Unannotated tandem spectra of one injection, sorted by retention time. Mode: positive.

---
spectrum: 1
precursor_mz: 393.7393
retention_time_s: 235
moz: [86.0985, 95.0505, 118.0900, 129.0661, 141.1029, 155.1183, 183.1111, 197.1210, 198.1287, 200.1388, 201.1230, 201.1408, 211.1363, 216.0965, 228.1351, 296.1994, 307.1673, 323.2034, 324.2016, 341.2182]
height: [4, 4, 6, 5, 13, 7, 18, 6, 7, 100, 7, 8, 6, 5, 27, 5, 4, 8, 5, 13]

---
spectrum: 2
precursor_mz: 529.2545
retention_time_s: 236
moz: [182.0966, 183.1025, 184.1058, 195.1012, 240.1237, 241.1275]
height: [8, 100, 18, 5, 38, 6]

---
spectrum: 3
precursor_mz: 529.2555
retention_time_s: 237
moz: [183.1019, 184.1051, 195.1013, 227.1307, 240.1246, 241.1286]
height: [100, 14, 5, 5, 32, 7]

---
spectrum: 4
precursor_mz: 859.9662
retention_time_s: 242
moz: [120.0825, 136.0760, 159.0909, 160.0927, 212.1011, 226.1513, 233.1647, 234.1666, 244.1669, 245.1688, 261.1606, 262.1635, 322.1557, 328.1600, 350.1511, 447.2331, 555.3485, 556.3490, 669.3892, 729.8828, 782.4765, 859.9668]
height: [21, 14, 100, 12, 13, 13, 58, 26, 87, 20, 34, 11, 40, 13, 17, 16, 37, 22, 15, 20, 28, 17]

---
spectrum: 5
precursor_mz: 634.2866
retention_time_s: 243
moz: [182.0976, 183.1025, 184.1053, 195.1020, 197.1181, 206.0961, 207.1024, 208.1053, 224.1060, 225.1132, 226.1164, 237.1131, 249.1134, 250.1147, 291.1234, 309.1340, 327.1456, 345.1550, 514.2461]
height: [4, 83, 10, 9, 5, 5, 67, 10, 8, 100, 14, 9, 20, 4, 6, 12, 6, 22, 6]

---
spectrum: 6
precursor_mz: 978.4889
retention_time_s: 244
moz: [183.1019, 197.1183, 212.1034, 216.0976, 219.1346, 239.1131, 317.1441, 325.1902, 354.1436, 425.1801, 482.2018, 586.3011, 622.2818, 664.3401, 692.3337, 693.3386, 696.3529, 777.4214, 805.4186, 806.4255, 807.4196, 826.3738]
height: [15, 20, 9, 16, 11, 8, 6, 10, 7, 11, 9, 8, 7, 8, 19, 10, 7, 14, 100, 22, 13, 7]

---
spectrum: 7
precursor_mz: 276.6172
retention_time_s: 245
moz: [119.0730, 169.0881, 182.0970, 183.1021, 184.1062, 197.1175, 198.1248]
height: [5, 7, 14, 100, 14, 31, 5]

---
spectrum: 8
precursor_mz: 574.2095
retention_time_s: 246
moz: [150.0565, 179.1442, 182.0928, 183.1032, 184.1074, 196.1120, 197.1180, 198.1220, 199.1269, 219.0989, 220.1085, 240.1255, 241.1266, 261.1590, 271.1203, 284.1496, 285.0399, 285.1557, 286.0427, 448.2495, 492.2418, 493.2452]
height: [7, 5, 6, 37, 8, 8, 100, 28, 5, 7, 8, 6, 11, 5, 6, 24, 50, 7, 8, 14, 6, 7]

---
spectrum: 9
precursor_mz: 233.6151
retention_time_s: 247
moz: [165.0709, 166.0764, 167.0776, 182.0960, 183.1020, 184.1099, 197.1180, 199.0747]
height: [7, 21, 5, 16, 100, 5, 5, 14]

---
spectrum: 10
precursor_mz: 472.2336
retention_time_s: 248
moz: [182.0961, 183.1032, 184.1056]
height: [21, 100, 37]

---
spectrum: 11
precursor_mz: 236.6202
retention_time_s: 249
moz: [146.0594, 165.0692, 166.0756, 167.0776, 181.0866, 182.0949, 183.1023, 184.1061, 199.0738]
height: [4, 6, 25, 8, 9, 12, 100, 20, 19]

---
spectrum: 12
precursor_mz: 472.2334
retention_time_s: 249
moz: [182.0960, 183.1023, 184.1057]
height: [10, 100, 14]

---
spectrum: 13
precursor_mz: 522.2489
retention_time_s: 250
moz: [233.1181, 234.1257, 235.1291, 266.1156, 522.2486]
height: [15, 34, 5, 4, 100]

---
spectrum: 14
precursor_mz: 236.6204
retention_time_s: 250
moz: [116.0523, 165.0692, 166.0753, 167.0745, 174.0526, 182.0942, 183.1023, 184.1075, 199.0735]
height: [4, 4, 24, 8, 4, 11, 100, 20, 25]

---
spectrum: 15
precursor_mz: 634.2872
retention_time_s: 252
moz: [182.0967, 183.1024, 184.1090, 207.1025, 225.1125, 344.1505, 345.1552, 346.1599]
height: [4, 40, 5, 9, 22, 8, 100, 19]

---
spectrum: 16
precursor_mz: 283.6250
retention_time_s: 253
moz: [183.1034, 196.1113, 197.1179, 198.1215, 211.1338, 212.1398]
height: [5, 16, 100, 16, 16, 8]

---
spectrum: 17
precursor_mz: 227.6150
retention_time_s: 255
moz: [165.0679, 166.0761, 167.0776, 172.0399, 181.0875, 182.0962, 183.1024, 184.1060, 199.0727, 200.0748]
height: [4, 24, 9, 12, 13, 15, 100, 19, 16, 5]

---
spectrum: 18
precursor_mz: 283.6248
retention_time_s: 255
moz: [99.0652, 119.0741, 120.0793, 181.0861, 182.0990, 183.1029, 184.1053, 185.1161, 196.1122, 197.1172, 198.1223, 211.1325, 212.1410, 214.1271]
height: [5, 8, 4, 6, 6, 60, 6, 6, 9, 100, 8, 16, 11, 5]

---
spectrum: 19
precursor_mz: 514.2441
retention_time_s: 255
moz: [197.1183, 210.1279, 211.1338, 212.1371]
height: [12, 7, 100, 13]

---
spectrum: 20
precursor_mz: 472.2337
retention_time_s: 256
moz: [182.0961, 183.1028, 184.1057]
height: [14, 100, 27]

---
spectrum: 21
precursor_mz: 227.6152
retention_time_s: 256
moz: [116.0500, 144.0451, 165.0698, 166.0756, 167.0796, 172.0398, 181.0877, 182.0953, 183.1022, 184.1064, 199.0742, 200.0750]
height: [5, 6, 7, 31, 8, 8, 10, 12, 100, 21, 14, 4]

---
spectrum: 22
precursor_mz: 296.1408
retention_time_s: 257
moz: [120.0805, 182.0942, 183.1027, 184.1057, 196.1114, 197.1181, 198.1224, 230.1540]
height: [11, 11, 25, 6, 9, 100, 14, 16]

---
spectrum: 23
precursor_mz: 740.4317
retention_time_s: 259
moz: [120.0817, 136.0739, 143.1179, 171.1125, 180.1016, 185.1668, 213.1608, 216.0960, 225.1595, 242.1497, 257.1592, 258.1471, 270.1803, 271.1863, 275.1707, 284.1979, 355.2702, 363.1636, 379.1666, 383.2632, 388.2567, 551.3196]
height: [14, 9, 23, 50, 18, 12, 10, 14, 15, 15, 8, 8, 100, 11, 17, 11, 12, 10, 15, 37, 10, 8]

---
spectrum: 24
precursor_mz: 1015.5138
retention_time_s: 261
moz: [171.1159, 183.0998, 183.1449, 187.1094, 197.1208, 211.0974, 211.1452, 215.1420, 225.1150, 279.0935, 412.2894, 427.2200, 430.2906, 526.2751, 552.2204, 644.3232, 645.3303, 844.4426, 873.9184, 874.4148, 986.4211, 1015.5228]
height: [20, 19, 27, 14, 13, 18, 13, 18, 12, 12, 15, 23, 18, 17, 12, 100, 31, 13, 33, 20, 13, 25]

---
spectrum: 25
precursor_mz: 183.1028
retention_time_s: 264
moz: [115.0527, 117.0631, 134.9955, 141.0676, 152.0603, 154.0623, 154.0782, 156.0863, 164.0617, 165.0767, 166.0757, 167.0774, 167.1319, 168.0520, 168.0809, 178.0661, 180.0813, 181.0866, 183.1038]
height: [5, 5, 5, 6, 6, 6, 5, 7, 5, 8, 55, 28, 7, 5, 11, 5, 16, 57, 100]

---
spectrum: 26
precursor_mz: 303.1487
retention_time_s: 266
moz: [119.0731, 183.1031, 196.1117, 197.1179, 198.1219, 210.1275, 211.1334, 212.1389, 230.1543, 286.1584]
height: [5, 6, 14, 100, 17, 5, 55, 17, 4, 5]

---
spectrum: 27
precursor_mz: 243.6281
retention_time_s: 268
moz: [181.0872, 182.0964, 183.1023, 184.1060, 197.1177, 198.1222]
height: [5, 16, 100, 15, 36, 7]

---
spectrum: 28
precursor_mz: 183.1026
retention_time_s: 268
moz: [91.0582, 92.0618, 128.0602, 138.0596, 139.0537, 140.0619, 141.0699, 142.0755, 145.0790, 151.0569, 153.0648, 154.0732, 155.0853, 164.0647, 165.0680, 166.0764, 167.0766, 168.0819, 169.0585, 180.0790, 181.0858, 183.1020]
height: [5, 4, 4, 5, 4, 5, 7, 16, 3, 3, 4, 5, 3, 4, 5, 39, 19, 15, 4, 17, 55, 100]

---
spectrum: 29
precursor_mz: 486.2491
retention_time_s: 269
moz: [196.1118, 197.1181, 198.1213]
height: [10, 100, 15]

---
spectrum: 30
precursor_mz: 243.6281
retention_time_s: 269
moz: [182.0970, 183.1021, 184.1065, 197.1193, 198.1224]
height: [19, 100, 13, 33, 8]

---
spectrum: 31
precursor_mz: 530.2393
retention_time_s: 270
moz: [183.1024, 184.0862, 224.1068, 225.1128, 226.1162]
height: [32, 8, 8, 100, 17]

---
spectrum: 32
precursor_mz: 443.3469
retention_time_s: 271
moz: [84.0791, 130.0867, 158.1180, 172.1328, 183.1021, 197.1210, 211.1361, 224.1634, 225.1673, 226.1777, 242.1760, 270.1714, 287.1961, 288.1997, 289.1999]
height: [5, 19, 5, 9, 14, 11, 5, 12, 4, 9, 24, 10, 100, 7, 4]

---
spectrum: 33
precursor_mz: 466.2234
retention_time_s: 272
moz: [182.0950, 183.1023, 196.1152, 197.1188, 198.1215]
height: [4, 25, 9, 100, 11]

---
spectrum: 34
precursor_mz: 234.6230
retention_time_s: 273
moz: [91.0470, 99.0637, 116.0519, 134.0670, 144.0446, 166.0767, 171.1017, 172.0402, 181.0864, 182.0943, 183.1028, 184.1035, 196.1102, 197.1182, 198.1207, 200.1055]
height: [7, 4, 5, 5, 14, 11, 5, 11, 9, 29, 100, 12, 7, 89, 19, 5]

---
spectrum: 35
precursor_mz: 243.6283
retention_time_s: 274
moz: [91.0480, 99.0633, 116.0501, 144.0447, 166.0758, 172.0393, 181.0870, 182.0957, 183.1022, 184.1059, 196.1116, 197.1179, 198.1220, 200.1056]
height: [6, 16, 6, 13, 4, 22, 9, 23, 96, 16, 10, 100, 18, 7]

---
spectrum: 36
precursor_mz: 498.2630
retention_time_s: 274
moz: [110.0719, 156.0761, 157.0781, 183.1039, 196.1103, 197.1189, 210.1268, 211.1339, 212.1389, 370.2872, 416.2896]
height: [23, 36, 4, 11, 6, 7, 12, 100, 11, 5, 17]

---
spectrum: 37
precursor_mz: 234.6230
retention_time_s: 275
moz: [144.0462, 155.0844, 158.0683, 162.0579, 166.0749, 168.0823, 169.0875, 172.0372, 180.0776, 181.0829, 182.0962, 183.1030, 184.1101, 195.1035, 196.1154, 197.1167, 198.1241, 199.0953]
height: [9, 6, 4, 4, 6, 4, 6, 11, 5, 9, 18, 100, 15, 4, 5, 54, 14, 4]

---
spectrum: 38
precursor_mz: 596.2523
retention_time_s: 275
moz: [197.1189, 210.1280, 211.1339, 212.1372, 484.2695, 498.2849]
height: [6, 8, 100, 17, 11, 8]

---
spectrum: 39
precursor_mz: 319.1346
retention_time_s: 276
moz: [120.0816, 183.1025, 195.1039, 196.1109, 197.1175, 198.1238, 210.1284, 211.1342, 212.1384]
height: [5, 9, 5, 5, 55, 10, 8, 100, 21]

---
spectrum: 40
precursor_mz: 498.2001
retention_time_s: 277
moz: [110.0715, 137.0953, 151.9826, 155.0894, 156.0762, 161.1311, 183.1025, 187.0597, 197.1175, 211.0990, 211.1353, 225.0936, 241.1594, 277.2186, 279.2316, 293.1926, 311.1996, 319.2399, 337.2522, 370.2888, 416.2875, 442.2971]
height: [56, 19, 25, 65, 60, 13, 36, 27, 47, 100, 42, 15, 12, 29, 13, 26, 32, 14, 30, 14, 34, 16]

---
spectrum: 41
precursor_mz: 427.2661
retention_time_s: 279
moz: [109.1080, 120.0821, 135.1158, 145.1032, 175.1473, 176.0863, 183.1075, 185.1338, 196.1136, 197.1251, 198.0982, 211.1342, 219.1756, 236.1409, 247.1624, 285.0767, 355.2650, 356.2689, 378.2659, 400.1829, 408.2835, 427.2656]
height: [5, 5, 10, 9, 6, 5, 5, 5, 5, 11, 5, 7, 6, 5, 6, 6, 14, 10, 5, 7, 5, 100]

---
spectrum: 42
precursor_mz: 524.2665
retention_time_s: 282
moz: [220.1114, 234.1275, 235.1344, 236.1404, 237.1445, 524.2661]
height: [9, 9, 100, 37, 5, 62]

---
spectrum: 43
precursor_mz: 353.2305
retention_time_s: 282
moz: [109.1124, 119.0873, 149.1478, 157.0975, 159.1163, 171.1143, 183.1056, 185.1343, 197.1202, 199.1434, 209.1165, 211.1408, 213.1679, 229.0718, 241.1880, 270.1076, 294.2404, 299.1982, 334.1738, 351.1878, 351.2132, 353.2289]
height: [5, 10, 5, 6, 7, 7, 9, 13, 8, 5, 6, 5, 7, 5, 6, 6, 6, 7, 6, 6, 10, 100]

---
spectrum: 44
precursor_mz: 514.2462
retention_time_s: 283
moz: [183.1033, 184.0882, 224.1079, 225.1139, 226.1174]
height: [29, 7, 5, 100, 15]

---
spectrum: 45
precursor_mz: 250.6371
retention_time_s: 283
moz: [196.1121, 197.1187, 198.1227, 211.1339]
height: [13, 100, 17, 9]

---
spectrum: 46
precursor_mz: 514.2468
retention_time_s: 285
moz: [183.1036, 184.0881, 224.1082, 225.1143, 226.1172]
height: [32, 8, 8, 100, 13]

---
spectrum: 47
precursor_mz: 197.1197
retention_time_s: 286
moz: [153.0694, 154.0776, 155.0850, 156.0895, 165.0720, 166.0775, 167.0832, 168.0922, 180.0816, 181.0884, 182.0960, 183.0992, 195.1034, 197.1195]
height: [8, 18, 74, 14, 3, 15, 6, 6, 8, 32, 59, 12, 8, 100]

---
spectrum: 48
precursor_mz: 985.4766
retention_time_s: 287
moz: [183.1026, 196.1124, 197.1201, 198.1239, 210.0903, 211.0995, 211.1374, 212.1017, 482.2233, 483.2288, 484.2402, 500.2347, 501.2314, 502.2540]
height: [7, 10, 100, 15, 5, 77, 5, 14, 16, 6, 7, 22, 8, 10]

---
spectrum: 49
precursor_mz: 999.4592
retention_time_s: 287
moz: [120.0802, 183.1049, 195.1043, 196.1131, 197.1195, 198.1234, 210.0954, 211.0992, 211.1317, 212.1032, 225.1145, 482.2211, 483.2215, 484.2318, 499.2294, 500.2321, 501.2364, 502.2482]
height: [5, 7, 4, 8, 77, 21, 9, 100, 11, 9, 13, 18, 4, 4, 5, 27, 13, 9]

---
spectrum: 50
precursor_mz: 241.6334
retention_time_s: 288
moz: [91.0488, 98.0581, 116.0514, 144.0462, 155.0840, 163.0583, 166.0760, 172.0385, 173.0452, 181.0889, 182.0966, 183.1042, 184.1020, 188.0338, 196.1135, 197.1193, 198.1222, 211.1361, 214.1209]
height: [5, 16, 5, 14, 9, 6, 19, 13, 7, 8, 15, 62, 4, 4, 14, 100, 8, 24, 6]

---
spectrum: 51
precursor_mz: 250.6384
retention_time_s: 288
moz: [98.0562, 99.0622, 106.0720, 163.0656, 166.0777, 172.0417, 196.1129, 197.1197, 198.1236, 211.1355, 212.1399, 214.1235]
height: [26, 5, 13, 4, 4, 8, 9, 100, 16, 26, 7, 5]

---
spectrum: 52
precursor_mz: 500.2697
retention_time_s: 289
moz: [196.1139, 197.1199, 210.1296, 211.1360, 212.1391, 500.2695]
height: [6, 25, 11, 100, 22, 9]

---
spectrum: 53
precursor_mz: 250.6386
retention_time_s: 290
moz: [98.0563, 99.0637, 106.0717, 172.0395, 182.0959, 183.1048, 196.1134, 197.1198, 198.1232, 211.1356, 212.1397, 214.1221]
height: [19, 4, 12, 5, 5, 6, 12, 100, 13, 19, 7, 6]

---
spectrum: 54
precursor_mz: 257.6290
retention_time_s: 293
moz: [79.0502, 113.0838, 144.0456, 146.0663, 149.0169, 155.0821, 156.0935, 162.0577, 163.0660, 166.0793, 169.0313, 172.0418, 182.0990, 183.1040, 184.0878, 184.1085, 186.0965, 206.1256, 215.1242, 224.1073, 225.1149, 226.1160]
height: [5, 5, 5, 7, 5, 6, 17, 6, 6, 5, 4, 9, 24, 100, 7, 9, 5, 5, 7, 5, 24, 11]

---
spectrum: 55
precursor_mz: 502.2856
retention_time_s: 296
moz: [183.1042, 196.1137, 197.1202, 198.1243, 210.0934, 210.1295, 211.0995, 211.1356, 212.1020, 212.1394, 487.2608, 502.2855]
height: [6, 14, 100, 17, 5, 9, 66, 80, 12, 16, 4, 52]

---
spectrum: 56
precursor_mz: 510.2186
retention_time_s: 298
moz: [183.1044, 184.0890, 224.1085, 225.1157, 226.1188]
height: [21, 17, 18, 100, 8]

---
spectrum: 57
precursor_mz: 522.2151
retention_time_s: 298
moz: [197.1198, 211.1001, 217.0650, 220.1131, 234.1299, 235.1363, 236.1425, 522.2175]
height: [6, 9, 7, 10, 11, 100, 40, 12]

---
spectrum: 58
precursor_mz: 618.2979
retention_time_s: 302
moz: [182.0998, 183.1040, 184.1082, 206.0967, 207.1044, 208.1079, 225.1159, 226.1187, 237.1140, 249.1151, 309.1375, 345.1577, 393.9736, 413.9819, 415.9789, 455.9908, 475.9970, 477.9941, 498.2547, 522.2529, 540.0118, 558.0187]
height: [7, 100, 13, 7, 93, 14, 72, 11, 10, 18, 17, 34, 13, 9, 9, 12, 15, 21, 17, 10, 74, 18]

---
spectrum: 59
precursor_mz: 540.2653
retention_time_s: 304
moz: [183.1041, 184.1077, 220.1120, 234.1301, 235.1362, 236.1424, 237.1469, 250.1251, 251.1311, 252.1335, 253.1457, 263.0619, 264.0644, 398.2010, 399.2047, 426.1954, 540.2648]
height: [54, 9, 10, 5, 100, 40, 7, 5, 61, 12, 6, 28, 6, 25, 7, 6, 47]

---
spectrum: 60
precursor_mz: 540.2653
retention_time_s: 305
moz: [183.1045, 184.1082, 220.1128, 234.1297, 235.1360, 236.1425, 237.1473, 251.1319, 253.1466, 263.0618, 264.0654, 268.1326, 398.2010, 399.2035, 426.1964, 540.2654]
height: [49, 10, 11, 9, 100, 53, 10, 7, 5, 21, 5, 5, 35, 10, 10, 40]

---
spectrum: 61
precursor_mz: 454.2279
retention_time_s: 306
moz: [182.0978, 183.1042, 184.1073]
height: [12, 100, 11]

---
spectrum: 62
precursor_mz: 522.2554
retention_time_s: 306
moz: [129.0699, 130.0507, 147.0806, 182.0806, 183.1062, 219.1062, 220.1109, 234.1283, 235.1361, 236.1432, 249.1157, 250.1183, 321.2599, 339.2680, 340.2757, 485.3432, 486.3469, 522.2558]
height: [5, 7, 15, 4, 9, 4, 6, 14, 100, 36, 47, 9, 10, 7, 5, 7, 5, 12]

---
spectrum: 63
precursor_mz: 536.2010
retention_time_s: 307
moz: [182.0974, 183.1040, 184.1075, 263.0616, 264.0645]
height: [6, 100, 13, 36, 5]

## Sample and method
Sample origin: Mus musculus
Acquired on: impact
Run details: health: healthy; method: C18 RP-UHPLC, Bruker Maxis Impact, positive ESI; extract: methanol-water (1:1); material: caecum tissue
Data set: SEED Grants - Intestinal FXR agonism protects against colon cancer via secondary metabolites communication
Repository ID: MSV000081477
